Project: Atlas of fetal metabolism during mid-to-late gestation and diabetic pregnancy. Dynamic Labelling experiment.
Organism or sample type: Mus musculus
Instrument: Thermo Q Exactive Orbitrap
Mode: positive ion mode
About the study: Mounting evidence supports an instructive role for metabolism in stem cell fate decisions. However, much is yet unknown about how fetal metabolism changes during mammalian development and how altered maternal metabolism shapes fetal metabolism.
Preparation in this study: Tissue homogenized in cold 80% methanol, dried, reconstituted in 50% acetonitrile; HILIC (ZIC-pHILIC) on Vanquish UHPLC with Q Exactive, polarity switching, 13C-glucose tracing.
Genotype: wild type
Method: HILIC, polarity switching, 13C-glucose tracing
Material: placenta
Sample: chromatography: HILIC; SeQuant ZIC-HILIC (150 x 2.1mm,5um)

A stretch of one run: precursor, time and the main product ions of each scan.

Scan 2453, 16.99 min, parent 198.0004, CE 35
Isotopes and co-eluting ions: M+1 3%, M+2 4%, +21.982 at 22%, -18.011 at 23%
**Major (> 10 %)** 174.985; 198.001
**Minor (≤ 10 %)** 63.012; 175.806

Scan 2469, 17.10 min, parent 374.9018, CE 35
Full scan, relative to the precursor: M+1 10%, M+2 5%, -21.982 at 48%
**Major (> 10 %)** 59.091; 86.121; 177.896; 198.777; 274.060; 338.881

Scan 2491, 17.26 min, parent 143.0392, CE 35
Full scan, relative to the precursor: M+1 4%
**Major (> 10 %)** 97.008; 120.024; 143.039
**Minor (≤ 10 %)** 102.013

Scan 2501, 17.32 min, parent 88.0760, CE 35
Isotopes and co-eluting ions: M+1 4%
**Major (> 10 %)** 70.066; 88.076
**Minor (≤ 10 %)** 85.887

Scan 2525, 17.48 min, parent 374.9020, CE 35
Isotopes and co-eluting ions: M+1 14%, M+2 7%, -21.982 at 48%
**Major (> 10 %)** 71.515; 83.748; 88.292; 158.882; 239.638; 248.292; 338.882

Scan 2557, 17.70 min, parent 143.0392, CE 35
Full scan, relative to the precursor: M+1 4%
**Major (> 10 %)** 97.008; 120.024; 143.039
**Minor (≤ 10 %)** 102.013

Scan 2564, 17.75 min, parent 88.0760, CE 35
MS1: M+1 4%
**Major (> 10 %)** 70.066; 88.076

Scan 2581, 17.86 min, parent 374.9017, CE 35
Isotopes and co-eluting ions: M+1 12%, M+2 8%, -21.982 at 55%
**Major (> 10 %)** 99.097; 109.142; 312.884; 338.881

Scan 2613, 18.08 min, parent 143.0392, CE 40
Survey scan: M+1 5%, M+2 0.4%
**Major (> 10 %)** 97.008; 120.024; 143.039
**Minor (≤ 10 %)** 78.997; 102.013

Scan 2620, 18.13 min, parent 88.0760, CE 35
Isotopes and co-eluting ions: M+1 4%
**Major (> 10 %)** 70.066; 88.076
**Minor (≤ 10 %)** 61.032

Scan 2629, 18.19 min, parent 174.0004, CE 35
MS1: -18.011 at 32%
**Major (> 10 %)** 52.848; 69.490; 80.107; 117.731; 171.583; 174.001

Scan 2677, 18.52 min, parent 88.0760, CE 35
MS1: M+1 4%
**Major (> 10 %)** 70.066; 88.076
**Minor (≤ 10 %)** 64.083; 72.999

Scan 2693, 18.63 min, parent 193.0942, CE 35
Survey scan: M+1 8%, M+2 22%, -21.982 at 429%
**Major (> 10 %)** 165.139; 193.094

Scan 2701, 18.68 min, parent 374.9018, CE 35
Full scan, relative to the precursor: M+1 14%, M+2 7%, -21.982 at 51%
**Major (> 10 %)** 55.870; 58.440; 61.382; 62.590; 66.341; 87.423; 91.236; 113.416; 114.562; 151.711; 185.968; 293.218

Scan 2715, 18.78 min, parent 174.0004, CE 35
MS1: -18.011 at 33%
**Major (> 10 %)** 59.107; 63.111; 83.388; 128.684; 174.001

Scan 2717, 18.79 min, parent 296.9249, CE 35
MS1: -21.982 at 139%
**Major (> 10 %)** 75.288; 84.312; 107.180; 132.573; 144.538; 183.639; 237.363; 246.641; 278.915; 296.927

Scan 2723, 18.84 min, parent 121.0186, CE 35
**Major (> 10 %)** 56.657; 56.768; 61.467; 62.447; 77.398; 81.070; 84.666; 87.980; 92.789

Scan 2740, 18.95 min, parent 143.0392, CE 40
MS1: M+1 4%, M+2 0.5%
**Major (> 10 %)** 97.008; 120.024; 143.039
**Minor (≤ 10 %)** 78.997; 102.013

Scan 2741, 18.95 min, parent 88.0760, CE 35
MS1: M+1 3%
**Major (> 10 %)** 70.066; 88.076
**Minor (≤ 10 %)** 60.991

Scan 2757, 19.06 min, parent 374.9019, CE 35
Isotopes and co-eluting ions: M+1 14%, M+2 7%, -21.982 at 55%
**Major (> 10 %)** 52.226; 91.236; 94.256; 219.047; 338.881

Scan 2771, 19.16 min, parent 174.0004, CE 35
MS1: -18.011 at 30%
**Major (> 10 %)** 57.478; 59.348; 63.704; 64.174; 79.680; 91.237; 105.032; 135.968; 174.001

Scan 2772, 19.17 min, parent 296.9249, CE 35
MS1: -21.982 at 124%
**Major (> 10 %)** 91.234; 111.674; 139.724; 209.417; 217.758; 278.915; 296.927
**Minor (≤ 10 %)** 74.300

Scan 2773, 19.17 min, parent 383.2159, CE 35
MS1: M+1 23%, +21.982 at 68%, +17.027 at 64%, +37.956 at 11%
**Major (> 10 %)** 193.133; 313.176
**Minor (≤ 10 %)** 53.959; 187.789

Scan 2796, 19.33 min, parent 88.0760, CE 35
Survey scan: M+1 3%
**Major (> 10 %)** 70.066; 88.076
**Minor (≤ 10 %)** 56.917

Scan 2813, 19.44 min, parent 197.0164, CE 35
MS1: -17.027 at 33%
**Major (> 10 %)** 174.000; 174.985; 175.608; 197.016
**Minor (≤ 10 %)** 65.300

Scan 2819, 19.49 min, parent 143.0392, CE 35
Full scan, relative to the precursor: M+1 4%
**Major (> 10 %)** 97.008; 120.024; 143.039
**Minor (≤ 10 %)** 102.013

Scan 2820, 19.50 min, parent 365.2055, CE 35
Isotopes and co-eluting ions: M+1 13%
**Major (> 10 %)** 193.133
**Minor (≤ 10 %)** 59.483; 63.552; 71.498; 95.532; 165.138

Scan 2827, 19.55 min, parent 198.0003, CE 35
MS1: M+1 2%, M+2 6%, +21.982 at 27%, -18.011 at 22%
**Major (> 10 %)** 174.985; 198.000
**Minor (≤ 10 %)** 65.060; 76.025; 179.988

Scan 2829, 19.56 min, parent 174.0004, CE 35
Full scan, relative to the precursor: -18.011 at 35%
**Major (> 10 %)** 50.325; 55.599; 58.359; 72.662; 89.813; 92.583; 105.741; 149.398; 164.694; 174.001

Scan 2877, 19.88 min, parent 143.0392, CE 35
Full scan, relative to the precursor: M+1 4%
**Major (> 10 %)** 97.008; 120.024; 143.039
**Minor (≤ 10 %)** 102.013

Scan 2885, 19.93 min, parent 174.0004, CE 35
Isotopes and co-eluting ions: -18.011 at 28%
**Major (> 10 %)** 60.933; 62.005; 113.151; 174.001

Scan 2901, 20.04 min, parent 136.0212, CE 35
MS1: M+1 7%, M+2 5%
**Major (> 10 %)** 136.021
**Minor (≤ 10 %)** 66.173; 91.054; 115.812; 123.703

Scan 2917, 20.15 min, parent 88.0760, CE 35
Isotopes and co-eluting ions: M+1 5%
**Major (> 10 %)** 70.066; 88.076

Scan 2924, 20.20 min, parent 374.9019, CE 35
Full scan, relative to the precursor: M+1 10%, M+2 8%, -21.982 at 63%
**Major (> 10 %)** 51.894; 66.011; 69.046; 121.113; 185.936; 338.883

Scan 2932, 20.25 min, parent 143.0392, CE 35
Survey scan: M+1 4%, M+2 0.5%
**Major (> 10 %)** 97.008; 120.024; 143.039
**Minor (≤ 10 %)** 102.013

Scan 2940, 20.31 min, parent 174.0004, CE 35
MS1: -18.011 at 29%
**Major (> 10 %)** 61.022; 62.182; 123.739; 137.665; 154.780; 167.705; 174.001

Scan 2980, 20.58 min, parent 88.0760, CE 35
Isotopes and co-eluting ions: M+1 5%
**Major (> 10 %)** 70.066; 88.076
**Minor (≤ 10 %)** 84.867

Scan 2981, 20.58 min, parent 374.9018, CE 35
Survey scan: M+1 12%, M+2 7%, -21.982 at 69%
**Major (> 10 %)** 62.977; 92.104; 255.120; 281.036

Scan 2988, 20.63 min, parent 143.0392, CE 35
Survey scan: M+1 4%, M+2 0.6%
**Major (> 10 %)** 97.008; 120.024; 143.039
**Minor (≤ 10 %)** 102.013

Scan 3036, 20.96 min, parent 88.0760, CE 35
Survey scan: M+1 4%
**Major (> 10 %)** 70.066; 88.076
**Minor (≤ 10 %)** 54.568; 60.350; 68.245; 81.572

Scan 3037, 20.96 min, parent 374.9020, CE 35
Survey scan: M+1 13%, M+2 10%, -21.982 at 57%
**Major (> 10 %)** 67.127; 72.753; 91.238; 93.394; 93.955; 96.415; 151.917; 153.310; 193.298; 230.337; 279.009

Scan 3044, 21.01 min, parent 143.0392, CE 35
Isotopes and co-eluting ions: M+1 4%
**Major (> 10 %)** 97.008; 120.024; 143.039
**Minor (≤ 10 %)** 102.013

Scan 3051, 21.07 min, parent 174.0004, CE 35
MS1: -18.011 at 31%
**Major (> 10 %)** 56.438; 72.503; 92.202; 125.802; 134.637; 148.653; 174.001

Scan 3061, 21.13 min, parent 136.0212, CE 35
**Major (> 10 %)** 136.021
**Minor (≤ 10 %)** 73.997; 91.055; 105.919; 119.062; 119.978; 121.040

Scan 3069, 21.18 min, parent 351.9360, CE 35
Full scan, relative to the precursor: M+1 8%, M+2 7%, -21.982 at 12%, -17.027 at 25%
**Major (> 10 %)** 83.919; 91.090; 96.095; 111.989; 118.042; 178.054; 192.248

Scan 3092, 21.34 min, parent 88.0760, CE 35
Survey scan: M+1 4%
**Major (> 10 %)** 70.066; 88.076

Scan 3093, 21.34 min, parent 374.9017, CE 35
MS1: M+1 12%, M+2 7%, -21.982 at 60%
**Major (> 10 %)** 66.451; 68.264; 91.237; 112.298; 157.691; 209.473; 338.882

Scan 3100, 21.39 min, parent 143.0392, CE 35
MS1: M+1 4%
**Major (> 10 %)** 97.008; 120.024; 143.039
**Minor (≤ 10 %)** 102.013

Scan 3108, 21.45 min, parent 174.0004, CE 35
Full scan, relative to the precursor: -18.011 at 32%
**Major (> 10 %)** 63.207; 77.378; 80.818; 91.233; 91.239; 164.396; 174.001

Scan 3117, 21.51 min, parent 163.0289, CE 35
**Major (> 10 %)** 74.881; 120.024; 122.002; 140.013; 145.019; 163.029

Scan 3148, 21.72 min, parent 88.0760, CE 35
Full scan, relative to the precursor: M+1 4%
**Major (> 10 %)** 70.066; 88.076
**Minor (≤ 10 %)** 58.066; 73.059; 80.953
